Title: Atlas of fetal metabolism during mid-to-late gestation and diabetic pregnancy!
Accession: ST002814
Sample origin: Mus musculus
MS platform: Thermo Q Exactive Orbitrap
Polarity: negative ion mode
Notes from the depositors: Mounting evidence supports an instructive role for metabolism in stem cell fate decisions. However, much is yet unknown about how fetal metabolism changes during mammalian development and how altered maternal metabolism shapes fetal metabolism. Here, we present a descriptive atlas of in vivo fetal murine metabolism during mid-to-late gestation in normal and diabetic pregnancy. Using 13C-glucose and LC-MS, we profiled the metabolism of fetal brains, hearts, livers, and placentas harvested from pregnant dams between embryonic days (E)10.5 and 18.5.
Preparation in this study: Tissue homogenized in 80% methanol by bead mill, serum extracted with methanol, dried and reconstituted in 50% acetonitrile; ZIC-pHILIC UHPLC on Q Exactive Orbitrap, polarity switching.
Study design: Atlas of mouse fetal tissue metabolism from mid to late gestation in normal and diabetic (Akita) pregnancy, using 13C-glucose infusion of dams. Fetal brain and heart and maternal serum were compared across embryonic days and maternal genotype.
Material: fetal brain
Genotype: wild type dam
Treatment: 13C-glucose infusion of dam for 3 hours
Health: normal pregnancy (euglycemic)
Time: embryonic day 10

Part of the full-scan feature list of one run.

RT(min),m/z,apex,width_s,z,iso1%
0.38,213.0138,8.9e3,48,-,-
0.66,167.0520,2.5e4,31,-,-
0.66,182.9433,1.4e4,37,-,-
0.72,166.0638,1.6e4,41,-,-
0.83,182.8941,2.8e4,24,-,-
0.94,182.9557,8.2e4,34,-,-
0.94,184.9526,2.2e4,37,-,-
1.06,182.9369,5.0e4,23,-,-
1.06,180.0697,9.2e3,41,-,-
1.11,166.0819,1.1e4,37,-,-
1.17,182.9302,3.2e4,20,-,-
1.17,166.0468,2.1e4,14,-,-
1.17,184.9883,2.0e4,37,-,-
1.17,166.0645,1.5e4,34,-,-
1.23,166.0600,2.5e4,57,-,-
1.28,182.9961,2.5e4,64,-,-
1.39,832.5088,2.8e5,20,-,-
1.43,409.3095,2.6e5,23,-,-
1.43,740.5194,2.4e5,28,-,-
1.43,564.3408,2.3e5,20,-,-
1.43,742.5354,2.2e5,34,-,-
1.43,839.5584,1.3e5,12,-,-
1.48,840.5343,2.7e5,31,1,64
1.48,77.4775,2.2e5,17,-,-
1.48,843.5880,2.2e5,17,-,-
1.48,486.4007,2.0e5,20,-,-
1.48,814.5201,1.9e5,31,-,-
1.48,337.2035,1.6e5,20,-,-
1.48,121.5716,1.2e5,20,-,-
1.53,417.3200,2.8e5,14,-,-
1.53,353.1980,2.4e5,25,-,-
1.53,325.3097,2.2e5,23,-,-
1.53,367.3561,2.1e5,20,-,-
1.53,714.5040,2.1e5,25,-,-
1.53,772.5244,2.0e5,25,-,-
1.53,418.3149,1.9e5,20,-,-
1.53,309.2779,1.9e5,14,-,-
1.53,321.2086,1.8e5,17,-,-
1.53,547.4210,1.7e5,14,-,-
1.53,894.5801,1.7e5,11,-,-
1.53,716.5198,1.7e5,28,-,-
1.53,241.0549,1.4e5,20,-,-
1.57,375.3098,2.6e5,31,-,-
1.57,463.1638,2.5e5,17,-,-
1.57,267.1947,2.0e5,20,-,-
1.57,341.2687,1.4e5,25,-,-
1.57,88.0609,1.2e5,31,-,-
1.62,373.2937,2.8e5,25,-,-
1.62,183.1371,2.8e5,17,-,-
1.62,145.0488,2.8e5,20,-,-
1.62,255.1586,2.4e5,11,-,-
1.62,339.3248,2.1e5,31,-,-
1.62,241.0704,2.0e5,14,-,-
1.62,249.1483,2.0e5,25,-,-
1.62,240.0575,1.9e5,28,-,-
1.62,233.1533,1.8e5,39,-,-
1.62,269.1741,1.8e5,25,-,-
1.62,892.5654,1.7e5,31,-,-
1.62,221.1530,1.6e5,23,-,-
1.62,347.2783,1.1e5,22,-,-
1.67,169.1216,2.9e5,17,-,-
1.67,223.0268,2.8e5,25,-,-
1.67,323.2683,2.8e5,14,-,-
1.67,280.2971,2.7e5,25,-,-
1.67,301.2002,2.3e5,23,-,-
1.67,341.2422,2.3e5,17,-,-
1.67,310.3102,2.2e5,25,-,-
1.67,524.2959,2.1e5,23,-,-
1.67,307.2741,2.1e5,23,-,-
1.67,750.5393,2.0e5,34,-,-
1.67,290.2111,2.0e5,14,-,-
1.67,255.2613,1.9e5,31,-,-
1.67,283.3306,1.9e5,25,-,-
1.67,848.5920,1.8e5,39,-,-
1.67,763.5565,1.7e5,25,-,-
1.67,421.1529,1.7e5,20,-,-
1.67,210.1483,1.6e5,23,-,-
1.67,528.2696,1.4e5,22,-,-
1.67,70.3166,1.2e5,17,-,-
1.71,324.2163,2.2e5,17,-,-
1.71,395.2723,2.1e5,25,-,-
1.71,258.1153,2.0e5,20,-,-
1.71,281.3205,1.7e5,25,-,-
1.71,436.2806,1.4e5,20,-,-
1.71,139.1110,1.1e5,11,-,-
1.71,229.1431,1.1e5,41,-,-
1.71,330.2629,1.1e5,17,-,-
1.76,478.2909,2.1e5,25,-,-
1.76,299.2211,2.1e5,20,-,-
1.76,166.0387,2.0e5,14,-,-
1.76,283.2942,2.0e5,23,-,-
1.76,184.1326,1.7e5,14,-,-
1.76,227.2243,9.9e4,14,-,-
1.81,242.1746,2.5e5,17,-,-
1.81,267.1127,2.4e5,23,-,-
1.81,307.2106,2.2e5,14,-,-
1.81,155.0695,1.9e5,20,-,-
1.81,604.3223,1.9e5,20,-,-
1.81,433.1479,1.8e5,17,-,-
1.81,720.8926,1.6e5,17,-,-
1.81,169.0853,1.6e5,23,-,-
1.81,201.1483,1.4e5,20,-,-
1.81,894.5813,1.1e5,17,-,-
1.81,362.2088,9.8e4,11,-,-
1.81,409.2336,9.6e4,11,-,-
1.81,768.5267,9.5e4,20,-,-
1.85,580.3220,2.3e5,25,-,-
1.85,99.0434,2.3e5,17,-,-
1.85,213.1117,1.8e5,20,-,-
1.85,187.0053,1.4e5,14,-,-
1.85,241.1065,1.1e5,23,-,-
1.85,182.1169,7.5e4,11,-,-
1.90,187.1322,2.3e5,20,-,-
1.90,186.1483,2.2e5,8,-,-
1.90,201.1116,1.4e5,17,-,-
1.90,871.5848,1.2e5,26,1,70
1.90,344.2424,1.1e5,11,-,-
1.90,156.1012,9.8e4,26,-,-
1.95,164.9763,2.8e5,8,-,-
1.95,213.1591,2.5e5,8,-,-
1.95,187.0958,2.1e5,28,-,-
1.95,145.1215,1.9e5,14,-,-
1.95,145.0852,1.9e5,11,-,-
1.95,185.0261,1.8e5,11,-,-
1.95,189.1116,1.7e5,14,-,-
1.95,311.0754,1.6e5,14,-,-
1.95,215.0908,1.3e5,11,-,-
1.95,243.1221,1.2e5,17,-,-
1.95,257.1378,1.2e5,26,-,-
1.95,183.1010,1.2e5,17,-,-
1.95,238.1070,1.2e5,101,-,-
1.95,239.0909,1.1e5,8,-,-
1.95,240.1225,1.1e5,8,-,-
1.95,259.1173,1.1e5,23,-,-
1.95,213.0754,9.9e4,14,-,-
1.95,197.0803,9.9e4,14,-,-
1.95,175.0958,9.5e4,14,-,-
2.00,685.4315,2.8e5,15,-,-
2.00,143.0696,2.8e5,37,-,-
2.00,173.1166,2.8e5,26,-,-
2.00,173.0802,2.6e5,11,-,-
2.00,214.1432,2.6e5,9,-,-
2.00,283.1175,2.4e5,11,-,-
2.00,149.0590,2.3e5,11,-,-
2.00,140.0699,1.7e5,18,-,-
2.00,217.1065,1.6e5,11,-,-
2.00,171.0645,1.5e5,23,-,-
2.00,214.1067,1.3e5,15,-,-
2.00,201.0751,1.2e5,33,-,-
2.00,146.0229,1.1e5,33,-,-
2.00,127.0382,1.1e5,14,-,-
2.00,289.1280,1.0e5,9,-,-
2.04,171.0103,1.1e5,21,-,-
2.09,144.0436,1.0e5,21,-,-
2.09,149.0227,5.0e4,15,-,-
2.09,215.0544,4.9e4,31,-,-
2.14,208.0597,4.9e4,49,-,-
2.14,144.1011,4.6e4,24,-,-
2.20,665.2980,2.4e5,21,1,39
2.20,214.9864,1.7e5,21,-,-
2.20,206.0206,1.6e5,21,-,-
2.20,242.0057,1.4e5,18,-,-
2.20,103.0747,1.1e5,18,-,-
2.20,216.9836,5.6e4,21,-,-
2.20,231.1334,5.1e4,49,-,-
2.20,183.0281,5.1e4,40,-,-
2.20,78.9569,3.9e4,21,-,-
2.20,176.0447,3.3e4,37,-,-
2.25,139.0053,6.5e4,55,-,-
2.25,255.1843,5.1e4,21,-,-
2.25,310.1279,5.1e4,34,-,-
2.25,171.0547,5.0e4,34,-,-
2.25,171.1121,4.6e4,40,-,-
2.30,120.9901,1.9e5,12,-,-
2.30,116.0416,6.8e4,40,-,-
2.30,187.1151,5.4e4,49,-,-
2.30,206.1380,4.7e4,40,-,-
2.30,153.0651,3.8e4,37,-,-
2.30,237.1320,2.8e4,21,-,-
2.30,192.0484,2.7e4,28,-,-
2.35,170.0805,1.8e5,46,-,-
2.35,296.0806,1.8e5,31,1,19
2.35,93.0329,1.1e5,49,-,-
2.35,118.0391,1.1e5,18,-,-
2.35,182.9709,7.8e4,962,-,-
2.35,170.0998,5.6e4,71,-,-
2.35,479.3347,4.6e4,15,-,-
2.35,127.0495,4.4e4,46,-,-
2.35,185.0437,3.9e4,68,-,-
2.35,217.0701,3.8e4,46,-,-
2.35,188.0332,3.7e4,53,-,-
2.35,160.0232,3.0e4,28,-,-
2.40,173.0338,1.1e5,40,-,-
2.40,361.0440,7.9e4,53,-,-
2.40,189.0288,6.1e4,24,-,-
2.40,108.0199,5.3e4,37,-,-
2.40,110.0230,4.7e4,56,-,-
2.40,205.1066,3.9e4,34,-,-
2.40,161.0802,3.6e4,65,-,-
2.40,220.1453,3.6e4,126,-,-
2.40,277.0579,3.2e4,28,-,-
2.40,275.1023,2.2e4,15,-,-
2.45,154.9967,2.2e5,19,-,-
2.45,176.0369,1.5e5,43,-,-
2.45,241.0814,7.3e4,28,-,-
2.45,183.0644,6.6e4,22,-,-
2.45,152.0335,5.2e4,351,-,-
2.45,244.9631,4.9e4,969,-,-
2.45,111.0070,4.8e4,16,-,-
2.45,112.0385,3.6e4,119,-,-
2.50,121.0201,2.9e5,34,-,-
2.50,242.9812,1.5e5,40,-,-
2.50,137.9387,5.9e4,296,-,-
2.50,163.0132,3.9e4,25,-,-
2.50,103.9183,3.2e4,43,-,-
2.55,237.0898,1.2e5,59,-,-
2.55,99.0070,7.3e4,65,-,-
2.55,232.1173,4.8e4,53,-,-
2.55,125.0227,4.7e4,34,-,-
2.55,132.8660,4.4e4,31,-,-
2.55,210.0788,4.3e4,87,-,-
2.60,106.9419,1.0e5,16,-,-
2.60,130.0128,4.1e4,31,-,-
2.60,78.0412,4.0e4,31,-,-
2.60,250.1434,2.5e4,130,-,-
2.60,257.0762,1.8e4,19,-,-
2.66,121.0381,2.7e5,46,-,-
2.66,170.9951,2.2e5,156,-,-
2.66,194.0111,1.9e5,31,-,-
2.66,144.0647,7.0e4,56,-,-
2.66,116.9266,6.1e4,52,-,-
2.66,211.0359,4.7e4,40,-,-
2.66,166.0126,3.7e4,34,-,-
2.66,244.1175,2.6e4,16,-,-
2.71,125.0337,2.7e5,40,1,14
2.71,121.0478,1.8e5,46,-,-
2.71,151.0494,1.2e5,28,-,-
2.71,121.0500,6.7e4,16,-,-
2.71,147.0645,6.0e4,43,-,-
2.71,191.0906,3.5e4,53,-,-
2.71,116.9578,3.3e4,261,-,-
2.71,95.0233,2.7e4,34,-,-
2.71,173.1166,2.0e4,91,-,-
2.76,122.9657,5.4e4,123,-,-
2.76,122.0170,5.1e4,18,-,-
2.76,432.1782,3.8e4,25,-,-
2.81,153.9797,9.4e4,34,-,-
2.81,177.0210,9.3e4,34,-,-
2.81,136.0135,8.1e4,28,-,-
2.81,151.0052,7.4e4,31,-,-
2.81,187.1069,4.4e4,53,-,-
2.81,151.0148,2.5e4,37,-,-
2.81,182.0079,2.2e4,18,-,-
2.87,199.0594,1.3e5,19,-,-
2.87,154.0618,7.0e4,19,-,-
2.87,217.1177,6.9e4,37,-,-
2.87,230.1380,4.3e4,50,-,-
2.87,127.0385,4.1e4,50,-,-
2.87,160.0960,4.0e4,50,-,-
2.87,182.9292,3.2e4,75,-,-
2.87,836.5368,2.0e4,12,-,-
2.87,255.0965,1.7e4,44,-,-
2.92,155.0695,1.2e5,19,-,-
2.92,168.0647,1.0e5,43,-,-
2.92,292.1387,4.8e4,47,-,-
2.92,113.0338,3.9e4,34,-,-
2.92,261.0536,3.2e4,40,-,-
2.92,162.0291,2.6e4,34,-,-
2.92,168.0285,2.5e4,31,-,-
2.92,315.1331,2.4e4,37,-,-
2.92,188.0547,2.3e4,85,-,-
2.92,162.0213,2.3e4,34,-,-
2.92,714.5033,2.0e4,25,-,-
2.92,740.5188,2.0e4,13,-,-
2.92,164.9533,2.0e4,214,-,-
2.97,133.9900,7.3e4,31,-,-
2.97,192.0318,7.1e4,38,-,-
2.97,119.0698,5.3e4,31,-,-
2.97,158.0442,3.3e4,50,-,-
2.97,281.0878,2.5e4,34,-,-
2.97,243.1335,2.4e4,66,-,-
2.97,215.1022,1.8e4,53,-,-
2.97,230.9845,1.7e4,62,-,-
2.97,152.0448,1.7e4,25,-,-
3.02,136.9974,2.0e5,22,-,-
3.02,138.0178,1.4e5,44,-,-
3.02,227.0656,1.3e5,31,1,26
3.02,704.3897,1.0e5,22,1,40
3.02,252.0862,7.8e4,44,-,-
3.02,182.9538,7.4e4,50,-,-
3.02,184.9509,2.4e4,57,-,-
3.02,197.9615,2.1e4,15,-,-
3.02,265.1465,2.0e4,28,-,-
3.02,145.0125,1.8e4,22,-,-
3.02,213.0106,1.8e4,22,-,-
3.02,198.0754,1.8e4,50,-,-
3.07,254.0787,7.4e4,37,-,-
3.07,263.0426,4.7e4,25,-,-
3.07,186.1483,4.5e4,50,-,-
3.07,114.0668,2.0e4,22,-,-
3.07,168.9977,1.9e4,25,-,-
3.12,204.0649,2.1e5,37,1,14
3.12,163.0698,1.4e5,44,1,15
3.12,154.0127,7.1e4,31,-,-
3.12,186.0389,4.3e4,34,-,-
3.12,255.0872,4.2e4,50,-,-
3.12,218.0676,4.2e4,16,-,-
3.12,218.0933,4.1e4,41,-,-
3.12,218.1392,4.0e4,12,-,-
3.12,198.0392,3.6e4,40,-,-
3.12,182.0443,3.5e4,34,-,-
3.12,177.0751,3.2e4,62,-,-
3.12,136.9896,3.0e4,41,-,-
3.12,438.1089,2.9e4,31,-,-
3.12,182.9736,2.7e4,75,-,-
3.12,201.0863,2.5e4,40,-,-
3.12,518.2150,2.2e4,56,-,-
3.12,103.0347,2.0e4,13,-,-
3.12,219.0993,1.9e4,34,-,-
3.12,584.3538,1.5e4,19,-,-
3.17,446.1755,1.1e5,31,1,35
3.17,436.1120,8.7e4,34,-,-
3.17,259.0128,7.1e4,47,-,-
3.17,218.0908,5.1e4,44,-,-
3.17,207.0645,4.6e4,28,-,-
3.17,162.0665,4.5e4,47,-,-
3.17,256.0759,2.5e4,28,-,-
3.17,445.1972,2.3e4,34,-,-
3.17,184.9317,2.2e4,79,-,-
3.17,233.0752,2.1e4,16,-,-
3.17,234.0756,2.1e4,47,-,-
3.17,166.0643,1.5e4,28,-,-
3.17,219.0860,1.5e4,37,-,-
3.23,322.0752,6.4e4,50,-,-
3.23,241.0873,1.8e4,35,-,-
3.23,200.0911,1.7e4,31,-,-
3.23,124.0385,1.3e4,41,-,-
3.28,121.0119,1.3e5,16,-,-
3.28,121.0414,1.3e5,16,-,-
3.28,163.0164,1.2e5,31,-,-
3.28,179.0333,1.0e5,34,-,-
3.28,120.9931,8.3e4,13,-,-
3.28,392.0665,4.4e4,34,-,-
3.28,136.0056,2.6e4,28,-,-
3.28,100.0387,2.3e4,57,-,-
3.28,322.1059,2.1e4,25,-,-
3.28,140.9763,2.0e4,54,-,-
3.28,239.1749,1.6e4,19,-,-
3.33,132.0107,1.0e5,41,-,-
3.33,429.1886,8.2e4,44,1,25
3.33,139.0131,7.1e4,25,-,-
3.33,142.9968,6.8e4,12,-,-
3.33,218.0656,4.7e4,31,-,-
3.33,456.2326,4.5e4,41,-,-
3.33,451.1709,3.2e4,41,-,-
3.33,218.1879,3.0e4,47,-,-
3.33,86.0231,2.9e4,72,-,-
3.33,151.0107,2.7e4,25,-,-
3.33,218.0877,2.3e4,22,-,-
3.33,100.0208,2.1e4,66,-,-
3.33,239.0152,2.0e4,25,-,-
3.33,224.0814,1.8e4,47,-,-
3.33,87.0160,1.8e4,19,-,-
3.33,185.0263,1.7e4,32,-,-
3.33,244.1288,1.3e4,22,-,-
3.38,121.0241,1.3e5,22,-,-
3.38,182.9556,6.4e4,48,-,-
3.38,266.0881,5.9e4,38,-,-
3.38,146.0804,4.2e4,53,-,-
3.38,262.0657,3.7e4,41,-,-
3.38,215.0658,3.1e4,47,-,-
3.38,212.0006,2.9e4,19,-,-
3.38,485.1974,2.8e4,15,-,-
3.38,184.9527,2.0e4,50,-,-
3.38,344.1446,1.9e4,63,-,-
3.38,86.9980,1.7e4,22,-,-
3.38,141.0175,1.3e4,22,-,-
3.44,240.0838,1.7e5,47,-,-
3.44,462.1891,1.5e5,103,1,24
3.44,281.0975,1.4e5,57,-,-
3.44,121.0429,9.7e4,16,-,-
3.44,198.0027,6.6e4,9,-,-
3.44,144.0284,6.5e4,44,-,-
3.44,236.0220,4.2e4,13,-,-
3.44,400.0521,3.5e4,50,-,-
3.44,145.0592,2.8e4,38,-,-
3.44,344.1097,2.6e4,22,-,-
3.44,459.1932,2.5e4,28,-,-
3.44,165.0286,2.2e4,38,-,-
3.44,149.0443,2.1e4,50,-,-
3.44,153.0176,1.8e4,19,-,-
3.44,144.0559,1.7e4,29,-,-
3.44,256.0579,1.6e4,22,-,-
3.44,236.1721,1.4e4,48,-,-
3.49,182.9543,7.6e4,98,-,-
3.49,180.0398,5.1e4,47,-,-
3.49,121.0456,3.6e4,25,-,-
3.49,440.1384,2.9e4,22,-,-
3.49,361.1598,2.6e4,38,-,-
3.49,218.1400,2.6e4,22,-,-
